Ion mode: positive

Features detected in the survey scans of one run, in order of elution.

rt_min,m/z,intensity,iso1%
15.79,547.450,1.8e1,-
15.79,715.144,1.8e1,-
15.80,618.544,7.3e1,-
15.80,650.597,6.5e1,-
15.80,600.507,4.2e1,-
15.80,563.488,3.9e1,-
15.80,520.455,3.7e1,-
15.80,684.579,3.3e1,-
15.80,839.434,2.1e1,-
15.80,591.511,4.3e1,-
15.80,617.526,3.5e1,-
15.80,561.474,3.0e1,-
15.80,524.361,2.4e1,-
15.80,455.239,1.5e1,-
15.80,732.670,1.4e1,-
15.81,526.490,6.3e1,-
15.81,529.340,4.8e1,-
15.81,672.580,4.0e1,-
15.81,688.619,3.5e1,-
15.81,629.519,2.9e1,-
15.81,484.466,2.5e1,-
15.82,714.627,2.5e1,-
15.82,527.502,2.1e1,-
15.82,531.222,1.7e1,-
15.82,102.134,1.7e1,-
15.82,464.376,1.3e1,-
15.83,184.983,6.7e1,-
15.83,524.482,6.2e1,-
15.83,658.569,5.3e1,-
15.83,569.541,3.2e1,-
15.83,612.467,2.1e1,-
15.84,616.537,5.9e1,-
15.84,522.457,5.4e1,-
15.84,586.491,3.4e1,56
15.84,555.519,3.3e1,-
15.84,651.619,3.1e1,-
15.84,542.527,2.7e1,-
15.84,767.407,2.0e1,-
15.84,226.951,1.8e1,-
15.85,637.586,4.0e1,-
15.85,633.560,3.4e1,-
15.85,661.604,2.8e1,-
15.85,542.519,2.6e1,-
15.86,619.548,4.6e1,-
15.86,567.520,4.3e1,-
15.86,631.542,4.1e1,-
15.86,553.504,3.9e1,-
15.86,494.432,3.3e1,-
15.86,468.421,2.0e1,-
15.86,682.570,2.0e1,-
15.86,530.340,1.4e1,-
15.86,634.571,7.1e1,-
15.86,648.587,6.2e1,-
15.86,624.591,5.6e1,-
15.86,595.545,3.7e1,-
15.86,647.578,3.5e1,-
15.86,136.024,1.3e1,-
15.87,512.477,5.1e1,-
15.87,508.445,4.3e1,-
15.87,600.511,4.0e1,-
15.87,659.557,3.0e1,-
15.87,103.959,2.3e1,-
15.87,617.365,1.5e1,-
15.88,620.561,7.5e1,-
15.88,485.314,6.1e1,-
15.88,520.451,3.9e1,-
15.88,603.518,3.9e1,-
15.88,690.621,3.3e1,-
15.88,698.613,2.7e1,-
15.88,382.179,2.7e1,-
15.88,100.016,2.6e1,-
15.88,492.410,2.5e1,-
15.88,215.119,2.3e1,-
15.88,102.097,1.9e1,-
15.88,141.953,1.5e1,-
15.89,567.527,4.7e1,-
15.89,584.549,3.5e1,-
15.89,575.485,3.4e1,-
15.89,245.872,2.6e1,-
15.89,758.656,1.3e1,-
15.90,582.545,6.6e1,-
15.90,380.189,6.4e1,-
15.90,140.993,5.0e1,-
15.90,548.478,5.0e1,-
15.90,651.607,4.3e1,-
15.90,656.548,3.9e1,-
15.90,532.447,3.1e1,-
15.90,528.510,2.7e1,-
15.90,535.479,2.5e1,-
15.91,616.525,6.0e1,61
15.91,182.960,3.3e1,-
15.91,694.631,2.9e1,-
15.91,518.434,2.1e1,-
15.91,165.986,1.3e1,-
15.91,676.623,4.7e1,-
15.91,591.509,4.5e1,-
15.91,629.509,2.9e1,-
15.91,113.018,2.8e1,-
15.91,601.491,2.8e1,-
15.91,223.985,2.4e1,-
15.92,574.491,5.0e1,-
15.92,652.618,4.7e1,-
15.92,510.467,4.5e1,-
15.92,525.473,3.9e1,-
15.92,563.481,3.4e1,-
15.92,625.577,2.8e1,-
15.93,576.502,7.7e1,-
15.93,650.603,7.5e1,-
15.93,526.496,5.4e1,-
15.93,535.466,3.0e1,-
15.93,587.486,2.4e1,-
15.93,383.266,2.3e1,-
15.93,569.381,1.5e1,-
15.94,608.560,7.2e1,-
15.94,632.555,7.1e1,-
15.94,141.984,4.1e1,-
15.95,536.470,6.2e1,-
15.95,540.514,5.2e1,-
15.95,522.463,4.7e1,-
15.95,560.475,4.3e1,-
15.95,645.555,3.5e1,-
15.95,720.669,2.4e1,-
15.95,514.498,1.8e1,-
15.96,662.605,6.0e1,50
15.96,664.615,5.5e1,-
15.96,607.547,4.7e1,-
15.96,565.496,4.2e1,-
15.96,146.978,3.2e1,-
15.96,506.439,2.5e1,-
15.96,927.146,1.4e1,-
15.96,170.090,1.2e1,-
15.97,618.540,7.1e1,-
15.97,621.562,5.9e1,-
15.97,690.624,4.1e1,-
15.97,656.561,3.7e1,-
15.97,639.604,3.0e1,-
15.97,523.469,2.7e1,-
15.97,673.587,2.7e1,-
15.97,100.014,2.1e1,-
15.97,710.592,1.7e1,-
15.97,610.577,6.5e1,-
15.97,593.535,5.4e1,-
15.97,551.495,4.3e1,-
15.97,534.451,4.2e1,-
15.97,644.562,4.1e1,-
15.97,584.565,3.1e1,-
15.97,661.594,2.7e1,-
15.97,186.141,1.4e1,-
15.98,548.469,4.6e1,-
15.98,609.558,4.1e1,-
15.98,617.524,3.5e1,-
15.98,586.488,3.3e1,-
15.98,575.476,2.7e1,-
15.98,466.401,2.2e1,-
15.98,613.488,2.1e1,-
15.98,470.443,1.7e1,-
15.99,636.589,6.6e1,-
15.99,595.556,4.7e1,-
15.99,338.326,3.1e1,-
15.99,597.562,3.1e1,-
15.99,665.621,2.9e1,-
15.99,494.437,2.3e1,-
15.99,499.468,1.2e1,-
16.00,536.481,5.4e1,-
16.00,782.494,4.5e1,-
16.00,678.643,3.9e1,-
16.00,561.482,3.5e1,-
16.00,615.516,3.2e1,-
16.00,599.368,2.9e1,-
16.00,102.132,1.5e1,-
16.01,228.190,5.7e1,-
16.01,526.486,4.9e1,-
16.01,666.334,4.3e1,-
16.01,140.996,4.1e1,-
16.01,600.510,3.9e1,-
16.01,498.455,2.7e1,-
16.01,706.674,2.6e1,-
16.01,742.658,2.2e1,-
16.01,547.456,1.9e1,-
16.01,480.424,1.2e1,-
16.02,397.269,5.4e1,-
16.02,642.547,3.9e1,-
16.02,672.580,3.8e1,-
16.02,485.319,3.1e1,-
16.02,570.553,2.8e1,-
16.02,103.960,2.4e1,-
16.02,657.563,2.2e1,-
16.02,861.391,1.6e1,-
16.02,142.992,1.5e1,-
16.02,493.408,1.5e1,-
16.02,332.275,6.6e1,-
16.02,638.595,5.8e1,-
16.02,294.278,5.5e1,-
16.02,704.634,3.0e1,-
16.02,226.945,2.2e1,-
16.02,468.412,1.3e1,-
16.03,310.715,5.5e1,-
16.03,275.259,4.1e1,-
16.03,688.623,4.1e1,-
16.03,534.461,3.9e1,-
